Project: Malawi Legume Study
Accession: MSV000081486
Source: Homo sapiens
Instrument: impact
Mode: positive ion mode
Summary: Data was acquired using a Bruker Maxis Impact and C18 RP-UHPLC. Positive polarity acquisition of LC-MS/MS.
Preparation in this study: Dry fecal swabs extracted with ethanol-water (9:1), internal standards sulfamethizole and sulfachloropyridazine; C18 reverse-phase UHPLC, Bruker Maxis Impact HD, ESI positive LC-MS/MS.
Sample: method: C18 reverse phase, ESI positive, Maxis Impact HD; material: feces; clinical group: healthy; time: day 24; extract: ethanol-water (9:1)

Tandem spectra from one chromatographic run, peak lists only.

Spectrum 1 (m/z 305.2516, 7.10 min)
79.0549 5
81.0718 8
95.0863 13
119.0893 18
121.1060 13
135.1158 6
137.1300 6
145.0946 9
151.1442 8
161.1334 9
165.0854 13
167.0882 9
167.1076 9
168.8691 9
171.1197 6
175.1174 8
185.1285 11
199.1504 10
201.1745 10
221.1188 7
221.1594 16
223.1749 15
269.2397 21
288.2410 13
290.1927 9
305.2530 100

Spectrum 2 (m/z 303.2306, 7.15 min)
111.0806 64
112.0469 53
113.0577 53
144.9632 72
170.1958 75
184.9758 47
219.1419 53
223.0460 53
247.1351 72
247.2468 44
258.1537 97
261.1941 61
301.2200 100

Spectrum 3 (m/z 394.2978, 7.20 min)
86.0969 10
89.0621 8
90.9768 10
109.0626 5
109.0911 6
119.0822 5
125.0246 7
128.0745 7
132.1035 19
133.1026 9
134.1012 5
140.0710 12
151.0698 5
164.1555 6
166.0853 7
168.0462 8
176.0998 7
188.9749 7
195.1009 7
222.1898 5
278.2519 5
312.1793 6
318.2817 10
325.2065 7
328.2211 5
335.1665 11
336.1709 7
337.2043 13
348.2996 7
348.3387 8
366.3084 7
371.3368 6
377.0269 5
392.2704 7
392.3386 7
394.2979 100

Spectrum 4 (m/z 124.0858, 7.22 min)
123.0538 1
123.0903 10
123.9670 1
124.0456 2
124.0871 100

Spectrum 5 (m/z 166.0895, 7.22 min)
122.0829 4
124.0878 100
125.0662 4
125.0882 11
137.0406 4
148.0909 11

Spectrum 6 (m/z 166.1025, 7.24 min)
84.9579 5
107.0617 9
108.0597 3
111.0648 5
120.9876 3
123.0954 3
124.0868 100
125.0950 6
125.8788 4
148.0860 15
151.0991 6
166.0987 61

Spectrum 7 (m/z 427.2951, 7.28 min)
80.9466 97
114.0947 71
120.0777 63
162.9966 71
166.0553 71
167.0481 71
167.0922 69
215.1506 63
225.1213 54
249.9865 63
269.1367 100
294.9433 51
308.8952 77
358.9724 71
387.3691 49
414.0064 49
425.2696 69

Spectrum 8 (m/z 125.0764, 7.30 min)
83.0577 11
84.0621 12
125.0781 100

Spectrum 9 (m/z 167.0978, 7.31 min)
83.0627 6
84.9556 4
85.0485 6
124.0880 100
125.0905 19
126.0656 7
133.0422 8
141.0793 7
151.0094 13
152.0073 6
167.0998 24

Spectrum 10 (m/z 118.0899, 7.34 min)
76.9338 6
100.1099 6
118.0877 100

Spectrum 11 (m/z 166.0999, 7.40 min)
82.0273 3
82.0411 3
107.0631 3
124.0874 62
125.0742 13
137.1022 5
148.0902 15
149.0738 6
149.1301 3
151.0099 4
166.0991 100

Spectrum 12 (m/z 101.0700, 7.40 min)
100.0755 12
100.1124 31
100.9884 8
101.0704 100
101.1064 6

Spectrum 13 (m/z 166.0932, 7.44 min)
115.9630 6
123.0758 9
123.0886 7
124.0890 100
125.0687 15
125.0907 16
126.0743 8
148.0881 33
150.0880 10

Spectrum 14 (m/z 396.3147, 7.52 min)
105.0043 3
126.0257 4
128.0715 7
140.0734 11
152.0671 5
159.0391 4
170.9950 3
174.9926 2
177.0895 3
189.0732 4
201.1689 3
216.9732 3
242.0923 3
243.9324 4
254.2875 3
265.2230 3
277.1427 3
278.9898 3
297.1449 4
311.1747 7
320.2991 3
336.1505 3
350.3123 12
353.2796 3
368.3201 15
369.1982 3
377.1109 3
377.3531 5
378.3100 7
379.1095 2
394.1911 2
394.2204 3
396.3147 100

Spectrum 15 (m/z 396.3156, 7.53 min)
86.0980 12
114.0530 8
140.0762 8
154.9439 10
196.0867 7
209.0736 7
230.1400 6
245.0849 5
255.0605 5
265.2643 7
269.2510 7
281.1420 7
297.1147 7
305.2558 5
320.3058 6
323.3149 5
333.2979 7
337.0965 5
350.3109 15
357.0257 7
357.9557 5
369.1942 6
377.3284 13
378.3338 6
379.3143 13
396.3124 100

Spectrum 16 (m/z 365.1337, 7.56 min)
104.0748 17
123.0425 8
133.0872 12
158.9836 17
162.9126 16
181.0854 9
206.2042 11
226.9578 10
235.9796 14
249.1812 12
291.1010 7
291.1541 9
300.9391 7
303.1690 8
305.1823 7
307.1507 10
313.8311 11
345.1873 10
363.1809 18
363.2340 9
363.2918 100
363.3462 8

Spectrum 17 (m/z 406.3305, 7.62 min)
81.0700 5
124.0829 5
130.9964 5
135.0050 5
145.0827 4
153.1032 8
164.1107 6
177.0964 4
184.0719 5
214.1518 4
223.0937 9
235.9624 4
255.0718 5
255.2152 5
258.0522 4
261.1114 7
343.3157 5
360.3378 12
361.3273 4
363.2688 6
371.2611 5
391.2317 5
404.1515 6
406.3365 100

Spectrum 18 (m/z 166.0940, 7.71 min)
81.0455 11
83.0609 9
84.0418 3
111.0407 8
123.0535 4
124.0877 100
125.0120 4
125.0742 14
125.0935 7
148.0859 4
151.0124 7

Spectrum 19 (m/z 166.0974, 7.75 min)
81.0421 3
82.9463 4
83.0621 3
84.0379 2
107.0524 3
108.0080 3
109.0689 4
121.0773 3
121.1051 3
124.0873 74
125.0674 10
142.9676 3
148.0885 15
149.0899 3
150.0483 3
166.0980 100

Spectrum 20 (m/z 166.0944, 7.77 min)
84.0499 9
84.9563 5
85.0482 5
107.0599 17
108.0464 6
124.0863 100
125.0698 20
148.0868 7
150.0528 6

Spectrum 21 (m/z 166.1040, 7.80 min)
84.0462 5
107.0602 7
124.0877 100
125.0704 9
125.0878 15
126.0860 8
148.0868 8
148.1151 7
150.0703 4

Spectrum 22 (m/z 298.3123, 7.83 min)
90.9646 5
157.1472 5
182.8984 8
184.8861 8
256.1515 4
256.2587 7
257.2747 6
272.1790 5
282.0849 6
298.3163 100

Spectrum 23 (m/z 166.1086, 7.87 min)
85.0385 5
96.0674 4
107.0827 5
124.0868 100
125.0766 3
125.0922 5
126.0677 5
143.9955 5
148.0867 5
149.0653 4
150.0717 3

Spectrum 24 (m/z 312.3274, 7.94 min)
88.0766 16
123.0924 4
135.0733 6
137.1314 5
147.1147 6
149.0581 6
183.0968 3
184.8938 11
189.1119 7
213.1170 4
251.0973 5
251.1649 10
252.8710 5
253.1465 13
270.2823 20
277.2616 3
279.1141 5
283.1576 4
295.2742 6
297.1946 3
310.1520 9
312.3312 100

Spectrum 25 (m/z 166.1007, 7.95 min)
120.0839 6
123.0942 5
124.0358 3
124.0888 71
125.0756 5
125.0856 8
138.1052 4
139.0861 6
148.0885 4
149.0731 3
151.0103 7
166.0993 100

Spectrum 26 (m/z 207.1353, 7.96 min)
80.9493 26
97.0445 26
121.0769 35
124.0865 40
125.0856 60
148.0873 94
163.0848 26
165.1169 100
166.0988 34
166.1174 41
172.0904 35
180.0883 31
198.9951 26

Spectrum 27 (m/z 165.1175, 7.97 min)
81.0315 8
83.0611 4
84.0386 4
120.0824 6
124.0880 100
125.1060 5
125.9856 4
138.0754 7
147.0833 7
148.0799 9
149.0946 5
150.0695 7
165.1174 47

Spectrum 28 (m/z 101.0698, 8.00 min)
98.0094 4
101.0711 100

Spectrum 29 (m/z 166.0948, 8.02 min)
106.9374 4
107.0589 4
108.0633 2
109.0654 3
124.0883 100
125.0866 6
126.0737 4
148.0821 7
149.0830 5
150.0513 3

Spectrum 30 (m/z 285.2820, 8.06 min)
85.1012 6
87.0443 4
89.0591 7
97.1028 16
99.0824 5
103.0752 22
111.0780 5
117.0921 6
129.0869 7
149.1220 6
149.1443 7
159.1424 5
161.0714 5
163.1414 4
177.1568 8
181.0864 6
216.9018 7
216.9194 8
218.8998 5
219.2049 7
224.0243 5
227.0277 4
229.2191 6
233.8976 6
238.8874 8
248.2401 7
265.2769 11
268.1485 5
285.2835 100

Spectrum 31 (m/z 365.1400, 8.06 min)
90.9769 10
112.0817 12
127.0777 8
151.0978 9
158.9674 15
164.9194 7
170.0365 6
184.8920 17
189.0797 12
211.0984 8
235.1342 6
295.1345 6
304.1704 8
322.9707 12
326.1427 6
363.2077 12
365.1432 100

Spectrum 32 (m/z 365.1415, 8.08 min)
90.9767 14
131.0330 6
158.9697 6
171.1201 4
173.0721 4
191.0675 5
203.9013 7
216.1083 6
230.9704 5
266.1092 5
274.0993 5
308.0524 5
324.2126 5
347.3153 4
363.2188 9
365.1401 100

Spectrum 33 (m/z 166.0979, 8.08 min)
84.0405 4
85.0463 5
107.0612 11
123.0545 5
123.0761 3
123.0911 4
124.0408 3
124.0879 100
149.0677 5
151.0153 4
166.1000 99

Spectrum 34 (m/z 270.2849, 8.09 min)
97.0708 2
146.0349 2
148.0916 4
211.0467 2
221.1250 4
227.1055 3
230.1467 13
231.1196 3
253.1351 3
254.2518 2
268.1887 2
270.2841 100

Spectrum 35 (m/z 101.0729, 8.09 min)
83.0869 19
101.0721 100

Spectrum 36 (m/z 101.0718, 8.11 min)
100.0157 4
100.0769 10
100.1132 14
101.0284 4
101.0718 100

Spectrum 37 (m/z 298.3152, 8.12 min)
82.9436 3
90.9748 3
124.0445 5
133.1036 4
172.9769 4
179.1116 3
183.1342 4
184.8918 16
202.8968 4
215.1032 4
217.1486 3
252.8500 7
252.8826 6
273.1380 4
279.1605 3
281.1739 4
283.2910 4
296.1069 3
296.2222 3
296.2949 3
298.3148 100

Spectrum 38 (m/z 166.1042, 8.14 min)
81.0402 4
83.0598 7
84.0419 3
107.0599 12
124.0882 100
125.0858 11
126.0822 3
148.0895 5
150.0839 4
151.0137 3

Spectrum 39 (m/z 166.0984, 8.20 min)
107.0604 3
120.0781 3
123.0913 3
124.0052 7
124.0886 100
125.0930 2
148.0889 8
166.0998 86

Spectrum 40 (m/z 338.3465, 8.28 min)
81.0704 3
83.0854 9
86.0609 2
91.0555 2
95.0863 4
97.0660 2
97.1018 8
99.0829 2
100.0795 4
107.0858 3
109.1033 3
111.1183 3
114.0935 8
114.1142 2
121.1013 3
128.1092 3
135.1198 8
137.1275 2
142.1288 2
149.1353 5
151.1511 2
156.1406 7
170.1518 2
172.0901 2
198.1856 4
199.1971 2
205.1964 2
240.2302 2
254.2526 2
282.2823 3
296.3030 2
303.3133 7
304.3139 2
321.3195 15
322.3236 2
338.3470 100
